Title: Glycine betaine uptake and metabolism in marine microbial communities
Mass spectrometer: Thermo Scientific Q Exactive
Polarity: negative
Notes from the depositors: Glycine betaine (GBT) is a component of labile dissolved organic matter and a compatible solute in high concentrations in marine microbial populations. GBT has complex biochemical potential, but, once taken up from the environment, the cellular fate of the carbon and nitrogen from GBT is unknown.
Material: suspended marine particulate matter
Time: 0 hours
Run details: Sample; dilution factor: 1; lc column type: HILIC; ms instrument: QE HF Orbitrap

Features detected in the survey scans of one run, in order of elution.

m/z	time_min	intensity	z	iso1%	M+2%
139.050	13.37	1.5e5	-	-	-
84.019	13.37	1.4e5	-	-	-
239.105	13.37	1.2e5	-	-	-
150.030	13.37	1.1e5	-	-	-
304.921	13.38	1.5e5	-	-	-
262.908	13.38	1.3e5	-	-	-
149.046	13.40	2.9e5	-	-	-
188.954	13.40	2.7e5	-	-	-
162.959	13.40	1.8e5	-	-	-
164.046	13.40	1.4e5	-	-	-
138.030	13.40	1.3e5	-	-	-
213.088	13.40	1.2e5	-	-	-
141.001	13.40	1.1e5	-	-	-
163.062	13.41	6.8e5	-	-	-
130.040	13.41	6.4e5	-	-	-
82.029	13.41	6.2e5	-	-	-
148.961	13.41	5.8e5	-	-	-
134.035	13.41	5.8e5	-	-	-
123.055	13.41	5.6e5	-	-	-
150.066	13.41	4.8e5	-	-	-
81.045	13.41	4.6e5	-	-	-
159.067	13.41	4.4e5	-	-	-
111.055	13.41	4.1e5	-	-	-
110.035	13.41	4.0e5	-	-	-
95.024	13.41	3.8e5	-	-	-
124.051	13.41	3.5e5	-	-	-
86.024	13.41	3.4e5	-	-	-
108.019	13.41	3.3e5	-	-	-
138.066	13.41	3.3e5	-	-	-
162.067	13.41	3.3e5	-	-	-
125.035	13.41	2.7e5	-	-	-
99.019	13.41	2.1e5	-	-	-
137.035	13.41	1.9e5	-	-	-
114.019	13.41	1.8e5	-	-	-
249.970	13.41	1.6e5	-	-	-
232.924	13.41	1.3e5	-	-	-
161.083	13.41	1.2e5	-	-	-
135.067	13.41	9.8e4	-	-	-
105.045	13.43	5.6e5	-	-	-
156.942	13.43	4.2e5	-	-	-
93.008	13.43	2.8e5	-	-	-
146.071	13.43	2.2e5	-	-	-
96.056	13.43	2.0e5	-	-	-
166.062	13.43	2.0e5	-	-	-
92.049	13.43	1.4e5	-	-	-
121.051	13.45	5.9e5	-	-	-
171.067	13.45	5.3e5	-	-	-
280.906	13.45	3.2e5	-	-	-
157.051	13.46	5.1e5	-	-	-
256.891	13.46	1.8e5	-	-	-
201.078	13.46	1.8e5	-	-	-
190.974	13.46	1.6e5	-	-	-
89.013	13.46	1.3e5	-	-	-
315.884	13.46	8.8e4	-	-	-
244.904	13.48	2.3e5	-	-	-
190.918	13.48	1.5e5	-	-	-
133.984	13.48	1.4e5	-	-	-
211.917	13.49	1.3e5	-	-	-
101.023	13.49	1.1e5	-	-	-
157.051	13.52	4.3e5	-	-	-
186.078	13.52	4.1e5	-	-	-
272.924	13.52	2.8e5	-	-	-
202.073	13.52	2.5e5	-	-	-
274.909	13.52	1.3e5	-	-	-
148.051	13.54	5.7e5	-	-	-
118.040	13.54	3.6e5	-	-	-
177.078	13.54	2.5e5	-	-	-
190.073	13.54	2.2e5	-	-	-
74.023	13.54	1.8e5	-	-	-
112.998	13.54	1.2e5	-	-	-
336.863	13.54	9.3e4	-	-	-
61.036	13.56	3.3e5	-	-	-
115.039	13.56	1.5e5	-	-	-
88.003	13.56	1.2e5	-	-	-
146.024	13.57	1.3e5	-	-	-
227.916	13.57	1.2e5	-	-	-
122.967	13.57	1.1e5	-	-	-
206.952	13.59	2.4e5	-	-	-
245.914	13.59	1.4e5	-	-	-
61.017	13.62	4.4e5	-	-	-
138.019	13.62	1.3e5	-	-	-
171.991	13.63	2.6e5	-	-	-
132.983	13.65	4.4e5	-	-	-
94.992	13.65	2.2e5	-	-	-
186.078	13.65	1.5e5	-	-	-
346.878	13.65	1.4e5	-	-	-
171.138	13.67	1.7e5	-	-	-
198.956	13.67	1.3e5	-	-	-
105.935	13.67	1.1e5	-	-	-
129.055	13.68	1.1e5	-	-	-
100.984	13.70	2.7e5	-	-	-
265.910	13.71	2.1e5	-	-	-
157.012	13.71	8.0e4	-	-	-
266.910	13.71	7.8e4	-	-	-
61.009	13.73	1.5e5	-	-	-
100.039	13.73	1.1e5	-	-	-
133.984	13.74	1.4e5	-	-	-
256.236	13.74	1.3e5	-	-	-
315.884	13.74	8.9e4	-	-	-
138.019	13.76	1.1e5	-	-	-
